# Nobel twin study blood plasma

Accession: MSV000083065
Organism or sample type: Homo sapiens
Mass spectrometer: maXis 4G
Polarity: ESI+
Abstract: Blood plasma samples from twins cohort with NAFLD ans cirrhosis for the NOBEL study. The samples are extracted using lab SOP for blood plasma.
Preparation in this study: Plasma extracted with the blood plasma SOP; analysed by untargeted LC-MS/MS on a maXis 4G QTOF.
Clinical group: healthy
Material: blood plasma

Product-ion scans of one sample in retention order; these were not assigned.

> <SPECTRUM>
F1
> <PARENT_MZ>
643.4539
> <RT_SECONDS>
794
m/z | Abundance
96.991 | 2
111.119 | 2
131.084 | 3
141.018 | 9
156.040 | 2
165.089 | 2
169.046 | 3
187.058 | 4
210.952 | 2
215.089 | 3
233.178 | 3
249.161 | 3
262.260 | 3
264.271 | 3
277.217 | 5
283.269 | 4
324.282 | 2
338.887 | 2
339.294 | 10
362.054 | 2
362.134 | 12
363.141 | 4
363.306 | 4
400.220 | 2
409.197 | 2
453.337 | 2
558.559 | 2
561.961 | 2
564.506 | 3
628.435 | 6
629.440 | 3
641.322 | 4
641.396 | 3
641.513 | 2
641.668 | 3
643.457 | 100

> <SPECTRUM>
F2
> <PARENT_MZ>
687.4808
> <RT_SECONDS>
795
m/z | Abundance
120.095 | 2
124.998 | 6
126.137 | 2
137.135 | 2
141.015 | 6
169.047 | 3
170.056 | 6
184.073 | 64
185.040 | 6
193.082 | 2
201.132 | 2
202.044 | 4
213.071 | 8
215.031 | 2
229.068 | 4
231.087 | 2
232.059 | 2
257.105 | 3
259.118 | 4
323.667 | 2
340.367 | 2
345.331 | 2
362.217 | 2
406.150 | 3
461.257 | 3
629.496 | 3
672.449 | 3
676.420 | 2
684.542 | 2
684.622 | 3
685.342 | 2
685.421 | 3
685.532 | 4
685.587 | 3
685.636 | 2
687.481 | 100

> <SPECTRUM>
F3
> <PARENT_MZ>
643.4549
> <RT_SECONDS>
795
m/z | Abundance
95.084 | 2
96.991 | 3
131.087 | 2
135.112 | 2
179.079 | 2
181.086 | 2
213.078 | 3
215.088 | 7
232.112 | 2
234.805 | 3
238.225 | 3
254.153 | 2
291.122 | 2
309.101 | 2
313.282 | 2
331.309 | 2
362.129 | 6
363.135 | 3
363.302 | 2
377.151 | 4
406.154 | 2
406.349 | 2
445.467 | 2
513.349 | 3
517.239 | 2
534.864 | 2
573.496 | 2
595.038 | 2
602.433 | 2
628.433 | 4
640.541 | 3
641.326 | 5
641.376 | 3
641.541 | 2
641.875 | 3
643.452 | 100

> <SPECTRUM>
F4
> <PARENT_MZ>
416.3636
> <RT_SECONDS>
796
m/z | Abundance
81.069 | 1
83.088 | 1
86.099 | 1
90.972 | 1
108.055 | 1
109.097 | 2
122.072 | 4
123.077 | 1
135.080 | 1
137.056 | 1
150.067 | 13
151.074 | 40
152.078 | 5
153.055 | 3
153.084 | 2
162.069 | 1
164.084 | 3
165.092 | 2
165.170 | 1
177.088 | 2
184.067 | 1
185.011 | 1
185.080 | 1
191.105 | 7
192.111 | 5
194.056 | 1
205.118 | 1
262.261 | 1
316.146 | 1
329.180 | 1
333.808 | 1
357.182 | 1
372.377 | 1
374.315 | 1
384.795 | 1
416.365 | 100

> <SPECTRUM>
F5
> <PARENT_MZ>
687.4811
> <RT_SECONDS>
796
m/z | Abundance
81.029 | 5
124.998 | 5
149.063 | 4
163.152 | 5
170.062 | 5
181.081 | 5
184.073 | 100
185.043 | 7
185.075 | 8
191.099 | 3
194.066 | 3
201.069 | 3
212.123 | 5
213.076 | 3
231.043 | 4
236.955 | 3
245.120 | 4
282.104 | 3
295.154 | 4
341.140 | 3
380.747 | 4
388.294 | 3
390.335 | 3
444.343 | 3
476.413 | 3
537.389 | 3
549.495 | 5
552.247 | 4
569.033 | 3
631.403 | 3
684.384 | 3
684.621 | 5
685.344 | 6
685.388 | 3
685.659 | 4
687.485 | 71

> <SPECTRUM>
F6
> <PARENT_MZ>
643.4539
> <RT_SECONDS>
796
m/z | Abundance
81.029 | 5
86.097 | 5
89.059 | 5
96.990 | 5
111.041 | 6
111.106 | 5
113.056 | 5
117.064 | 6
120.089 | 5
126.029 | 6
143.085 | 5
144.101 | 8
147.116 | 6
169.048 | 5
175.128 | 6
176.098 | 5
179.108 | 5
181.087 | 5
193.125 | 8
217.106 | 5
227.125 | 5
259.091 | 5
259.214 | 6
339.286 | 10
362.122 | 8
371.140 | 6
375.147 | 6
377.156 | 9
391.272 | 6
585.451 | 6
628.436 | 11
629.437 | 7
640.396 | 6
641.329 | 7
641.510 | 5
643.451 | 100

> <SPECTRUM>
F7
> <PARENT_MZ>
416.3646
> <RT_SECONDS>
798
m/z | Abundance
96.089 | 1
109.101 | 1
121.064 | 1
122.070 | 3
123.042 | 1
123.082 | 3
125.000 | 1
135.082 | 2
137.060 | 1
145.103 | 1
148.045 | 1
149.092 | 1
150.069 | 10
151.075 | 53
152.080 | 11
153.093 | 1
161.057 | 1
163.015 | 1
163.075 | 1
164.082 | 3
165.093 | 2
173.093 | 1
176.077 | 1
177.091 | 2
191.107 | 14
192.112 | 1
205.123 | 2
206.121 | 1
234.163 | 1
249.254 | 1
314.776 | 1
322.192 | 1
373.274 | 1
373.310 | 1
414.289 | 1
416.365 | 100

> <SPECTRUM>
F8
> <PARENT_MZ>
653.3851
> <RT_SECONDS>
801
m/z | Abundance
86.098 | 3
99.081 | 6
113.060 | 4
118.087 | 4
127.026 | 4
133.107 | 3
155.033 | 5
155.071 | 3
165.088 | 4
165.163 | 3
170.055 | 3
181.084 | 5
201.020 | 3
213.112 | 4
227.134 | 4
228.144 | 3
233.171 | 4
237.113 | 5
307.301 | 4
331.209 | 3
349.188 | 3
361.145 | 3
365.308 | 4
370.211 | 3
401.268 | 4
404.199 | 5
439.192 | 3
610.475 | 5
621.268 | 4
631.434 | 4
650.443 | 3
650.537 | 4
651.360 | 4
651.397 | 5
651.520 | 5
653.388 | 100

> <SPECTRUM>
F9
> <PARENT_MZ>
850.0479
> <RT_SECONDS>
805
m/z | Abundance
86.097 | 5
98.984 | 1
125.000 | 7
184.073 | 100
185.076 | 6
186.079 | 1
808.001 | 7
832.584 | 2
833.587 | 2
834.602 | 25
835.607 | 11
836.598 | 2

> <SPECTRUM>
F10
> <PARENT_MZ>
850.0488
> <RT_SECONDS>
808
m/z | Abundance
86.096 | 7
104.108 | 1
125.000 | 5
146.983 | 2
184.073 | 100
185.076 | 5
305.979 | 4
355.073 | 2
371.103 | 2
665.525 | 4
666.507 | 2
667.535 | 4
790.511 | 2
792.520 | 1
808.007 | 8
832.598 | 3
833.577 | 2
834.602 | 20
835.606 | 11
836.610 | 4
837.645 | 2
846.593 | 1
847.639 | 1
850.058 | 2

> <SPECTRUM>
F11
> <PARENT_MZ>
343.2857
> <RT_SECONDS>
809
m/z | Abundance
95.089 | 7
105.110 | 9
116.072 | 13
124.037 | 8
124.999 | 6
166.064 | 4
175.111 | 8
183.059 | 6
184.073 | 100
185.078 | 11
203.105 | 9
209.082 | 7
210.997 | 4
234.888 | 8
236.246 | 13
251.202 | 11
264.266 | 37
265.267 | 11
273.055 | 5
283.193 | 7
283.257 | 5
325.263 | 8
341.157 | 14

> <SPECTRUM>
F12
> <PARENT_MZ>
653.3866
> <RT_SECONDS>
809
m/z | Abundance
101.070 | 3
117.091 | 5
123.037 | 4
128.068 | 3
139.075 | 4
141.060 | 4
155.029 | 7
159.120 | 4
211.004 | 3
223.093 | 3
227.088 | 3
227.183 | 3
233.223 | 3
235.192 | 3
248.199 | 3
253.143 | 4
265.170 | 3
266.212 | 6
281.299 | 4
282.282 | 5
287.178 | 3
298.212 | 3
305.171 | 4
311.673 | 3
318.238 | 3
322.184 | 3
329.137 | 3
383.148 | 3
397.311 | 3
482.244 | 4
582.301 | 5
591.597 | 3
610.592 | 3
638.467 | 3
650.462 | 4
653.387 | 100

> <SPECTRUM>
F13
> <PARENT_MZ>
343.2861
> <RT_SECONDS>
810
m/z | Abundance
86.097 | 10
95.086 | 14
97.073 | 8
124.995 | 6
137.060 | 7
163.987 | 2
173.093 | 5
184.074 | 100
185.076 | 6
192.990 | 6
197.081 | 7
219.221 | 7
221.107 | 4
236.208 | 6
236.234 | 12
256.254 | 3
264.270 | 22
265.266 | 4
280.908 | 6
281.833 | 2
326.257 | 3
341.176 | 6

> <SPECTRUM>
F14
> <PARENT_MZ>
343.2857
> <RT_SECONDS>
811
m/z | Abundance
79.056 | 5
82.065 | 6
97.092 | 7
111.112 | 6
125.006 | 6
133.098 | 4
167.073 | 8
169.146 | 4
171.118 | 6
182.078 | 5
184.074 | 100
185.075 | 7
237.194 | 6
247.249 | 4
258.969 | 4
264.268 | 48
265.268 | 17
266.282 | 4
271.230 | 7
285.087 | 5
298.903 | 5
341.169 | 6
341.266 | 5

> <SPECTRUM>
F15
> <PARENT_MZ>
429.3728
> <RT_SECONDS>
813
m/z | Abundance
81.068 | 4
86.097 | 4
95.083 | 4
119.086 | 4
126.981 | 3
135.084 | 3
139.148 | 4
145.104 | 4
149.095 | 10
150.100 | 4
163.112 | 15
165.091 | 65
166.091 | 3
167.071 | 3
175.120 | 3
177.091 | 18
178.091 | 5
179.107 | 4
180.988 | 5
184.066 | 4
191.106 | 14
192.104 | 5
197.118 | 4
205.128 | 6
205.192 | 3
213.013 | 5
215.142 | 4
219.116 | 3
262.182 | 3
275.198 | 6
289.218 | 3
369.303 | 3
401.344 | 5
427.224 | 4
427.299 | 4
429.374 | 100

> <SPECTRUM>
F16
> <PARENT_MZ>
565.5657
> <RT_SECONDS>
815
m/z | Abundance
104.107 | 3
121.099 | 3
133.103 | 3
158.088 | 3
169.120 | 3
175.148 | 3
215.146 | 3
253.097 | 2
266.202 | 2
271.277 | 4
277.248 | 2
281.297 | 26
282.278 | 100
282.323 | 3
283.283 | 18
297.289 | 3
299.307 | 17
300.307 | 12
308.304 | 2
309.324 | 15
310.311 | 87
310.360 | 3
311.312 | 23
315.146 | 5
317.199 | 3
327.341 | 17
328.340 | 7
397.771 | 2
430.939 | 3
474.099 | 3
493.219 | 2
501.507 | 2
527.464 | 3
547.547 | 2
563.340 | 3
565.570 | 82

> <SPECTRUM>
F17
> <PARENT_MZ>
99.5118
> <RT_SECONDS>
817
m/z | Abundance
79.000 | 8
83.996 | 13
88.005 | 45
89.997 | 11
97.010 | 100
98.008 | 35

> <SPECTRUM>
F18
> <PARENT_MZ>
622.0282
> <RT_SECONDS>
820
m/z | Abundance
166.014 | 3
184.073 | 4
190.971 | 4
206.965 | 3
212.916 | 6
228.913 | 4
235.090 | 3
246.917 | 6
247.930 | 8
249.932 | 3
267.946 | 5
268.982 | 3
269.940 | 4
274.930 | 4
289.940 | 3
309.947 | 3
316.936 | 3
331.955 | 3
341.085 | 3
393.964 | 3
395.961 | 3
413.213 | 3
429.406 | 3
455.985 | 13
475.994 | 3
478.002 | 4
493.998 | 3
509.262 | 3
539.998 | 6
540.995 | 3
619.406 | 8
620.324 | 3
620.398 | 3
620.456 | 3
620.504 | 4
622.031 | 100

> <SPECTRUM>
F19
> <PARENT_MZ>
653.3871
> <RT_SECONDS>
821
m/z | Abundance
99.044 | 2
110.100 | 5
165.095 | 3
184.074 | 6
197.081 | 3
209.110 | 3
283.288 | 2
288.253 | 2
299.310 | 2
300.051 | 2
310.310 | 4
321.234 | 3
327.075 | 5
351.226 | 2
359.186 | 3
383.134 | 3
384.146 | 2
419.191 | 3
429.395 | 2
440.198 | 3
475.333 | 2
488.397 | 2
491.269 | 2
495.267 | 4
551.338 | 3
565.567 | 3
566.551 | 3
607.395 | 6
608.393 | 6
608.445 | 3
617.421 | 3
650.536 | 3
651.263 | 4
651.341 | 2
651.435 | 3
653.389 | 100

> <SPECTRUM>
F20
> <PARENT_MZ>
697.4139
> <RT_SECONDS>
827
m/z | Abundance
86.096 | 2
125.000 | 11
166.059 | 1
184.073 | 100
185.080 | 1
697.412 | 19

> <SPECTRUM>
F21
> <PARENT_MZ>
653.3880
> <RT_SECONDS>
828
m/z | Abundance
78.929 | 3
121.099 | 3
135.114 | 2
137.141 | 3
151.075 | 2
183.059 | 2
184.067 | 3
185.021 | 3
193.119 | 2
195.101 | 2
199.053 | 2
227.090 | 3
233.177 | 2
260.101 | 2
295.179 | 2
316.160 | 2
325.174 | 2
351.173 | 2
355.063 | 2
359.155 | 2
375.162 | 3
400.298 | 2
407.299 | 2
447.250 | 2
476.302 | 2
492.432 | 2
494.439 | 2
609.428 | 6
611.216 | 2
633.464 | 2
637.546 | 2
650.396 | 4
650.519 | 2
651.358 | 4
651.411 | 4
653.386 | 100

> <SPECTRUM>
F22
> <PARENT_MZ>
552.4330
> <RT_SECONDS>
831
m/z | Abundance
81.069 | 18
91.052 | 13
95.086 | 32
119.084 | 14
120.091 | 22
133.102 | 28
142.076 | 18
143.087 | 18
147.119 | 28
149.129 | 13
157.099 | 50
161.131 | 19
163.149 | 14
169.104 | 29
171.117 | 38
173.131 | 22
183.114 | 20
187.148 | 25
195.113 | 15
198.135 | 20
223.146 | 13
224.154 | 21
225.162 | 15
261.159 | 13
267.203 | 15
279.138 | 13
293.132 | 14
298.356 | 13
349.251 | 12
399.304 | 18
401.220 | 13
460.368 | 84
461.366 | 49
549.492 | 14
550.633 | 44
552.433 | 100

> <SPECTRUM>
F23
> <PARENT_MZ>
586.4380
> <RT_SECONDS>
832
m/z | Abundance
81.069 | 5
83.081 | 7
115.077 | 5
123.045 | 4
137.023 | 5
138.063 | 5
145.104 | 6
166.127 | 5
167.106 | 4
170.033 | 9
173.220 | 5
174.026 | 9
233.193 | 4
250.065 | 20
251.178 | 9
271.159 | 6
284.285 | 5
293.171 | 4
306.124 | 25
307.130 | 12
325.165 | 4
362.185 | 24
377.025 | 4
418.248 | 38
419.249 | 19
434.259 | 4
474.258 | 7
474.314 | 100
475.315 | 28
495.376 | 4
500.758 | 5
530.379 | 41
531.370 | 8
583.288 | 6
583.404 | 6
586.440 | 62

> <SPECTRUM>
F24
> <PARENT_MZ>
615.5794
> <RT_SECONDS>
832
m/z | Abundance
119.081 | 3
123.080 | 3
127.037 | 3
133.076 | 3
139.076 | 2
150.997 | 2
151.036 | 2
179.065 | 2
183.101 | 2
191.108 | 2
203.012 | 2
207.977 | 2
243.076 | 3
255.123 | 2
283.286 | 3
299.132 | 2
315.054 | 2
316.053 | 2
322.207 | 2
331.947 | 3
333.065 | 5
339.175 | 2
423.255 | 2
469.160 | 2
474.313 | 2
478.973 | 3
521.226 | 6
541.298 | 2
557.492 | 2
558.014 | 2
611.366 | 3
612.377 | 5
612.580 | 2
613.342 | 6
613.451 | 4
615.582 | 100

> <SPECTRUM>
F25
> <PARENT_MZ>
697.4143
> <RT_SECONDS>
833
m/z | Abundance
86.095 | 2
124.998 | 12
166.064 | 2
184.072 | 100
185.075 | 2
264.271 | 1
697.414 | 20

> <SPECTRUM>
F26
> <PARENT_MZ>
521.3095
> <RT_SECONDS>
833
m/z | Abundance
81.069 | 5
95.084 | 4
101.064 | 3
113.061 | 4
117.078 | 3
125.093 | 3
137.062 | 4
142.088 | 3
173.077 | 3
178.126 | 4
183.059 | 3
184.072 | 10
207.032 | 4
227.082 | 3
236.235 | 6
264.270 | 24
265.288 | 4
275.205 | 3
277.149 | 4
281.055 | 3
297.094 | 4
299.063 | 6
300.062 | 4
323.153 | 4
325.987 | 3
346.136 | 3
347.162 | 5
393.807 | 3
472.340 | 3
483.438 | 3
490.518 | 4
492.301 | 5
502.498 | 3
519.271 | 4
519.324 | 7
521.305 | 100

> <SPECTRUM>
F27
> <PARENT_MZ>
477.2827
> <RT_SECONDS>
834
m/z | Abundance
84.081 | 4
93.072 | 3
115.038 | 3
121.010 | 2
122.978 | 2
127.073 | 4
127.150 | 7
137.005 | 3
147.050 | 4
152.048 | 4
154.056 | 3
155.032 | 4
164.080 | 4
165.053 | 2
165.078 | 2
192.104 | 2
193.082 | 3
205.050 | 3
211.095 | 3
221.114 | 3
225.978 | 5
232.056 | 3
249.078 | 2
265.116 | 3
301.111 | 3
334.654 | 3
337.289 | 3
356.340 | 3
363.170 | 6
365.157 | 2
403.279 | 3
417.263 | 3
417.366 | 3
474.327 | 4
475.223 | 5
477.284 | 100

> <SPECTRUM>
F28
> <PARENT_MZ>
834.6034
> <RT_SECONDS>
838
m/z | Abundance
79.054 | 1
85.029 | 1
86.097 | 4
98.985 | 3
124.999 | 16
146.981 | 7
165.060 | 2
166.059 | 2
184.073 | 100
185.076 | 9
186.077 | 2
207.093 | 1
283.997 | 2
359.081 | 2
363.989 | 2
411.932 | 1
415.177 | 1
431.352 | 1
524.314 | 1
525.400 | 1
630.542 | 2
643.913 | 1
651.540 | 2
659.464 | 1
757.424 | 1
776.532 | 2
780.559 | 3
812.629 | 6
813.618 | 3
820.622 | 2
830.501 | 8
830.587 | 4
831.499 | 3
831.638 | 2
832.587 | 8
834.597 | 14

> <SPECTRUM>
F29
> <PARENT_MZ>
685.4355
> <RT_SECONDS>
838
m/z | Abundance
89.065 | 4
122.070 | 4
123.041 | 5
123.084 | 6
133.054 | 6
151.078 | 4
154.059 | 4
177.162 | 4
181.084 | 6
184.072 | 26
185.147 | 5
211.163 | 4
225.041 | 4
237.112 | 9
252.262 | 5
281.125 | 4
303.134 | 4
355.164 | 5
364.302 | 6
369.354 | 7
381.171 | 4
383.130 | 4
419.998 | 4
421.990 | 5
431.095 | 4
454.511 | 5
498.410 | 4
511.258 | 6
545.498 | 6
549.489 | 4
567.266 | 4
624.426 | 4
683.440 | 6
683.529 | 6
683.624 | 5
685.439 | 100

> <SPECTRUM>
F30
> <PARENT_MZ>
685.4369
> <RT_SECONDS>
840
m/z | Abundance
116.083 | 3
147.118 | 3
179.135 | 2
183.140 | 2
184.073 | 14
205.121 | 2
209.081 | 3
217.197 | 3
229.099 | 2
237.131 | 2
239.093 | 2
262.979 | 2
269.014 | 4
282.286 | 3
312.312 | 2
333.124 | 2
336.927 | 2
366.339 | 2
367.332 | 2
369.350 | 4
369.374 | 4
385.173 | 2
419.111 | 2
422.291 | 2
434.437 | 2
460.445 | 3
481.247 | 2
505.342 | 2
549.491 | 3
628.124 | 2
643.432 | 2
666.112 | 3
681.535 | 3
683.532 | 2
683.612 | 2
685.430 | 100
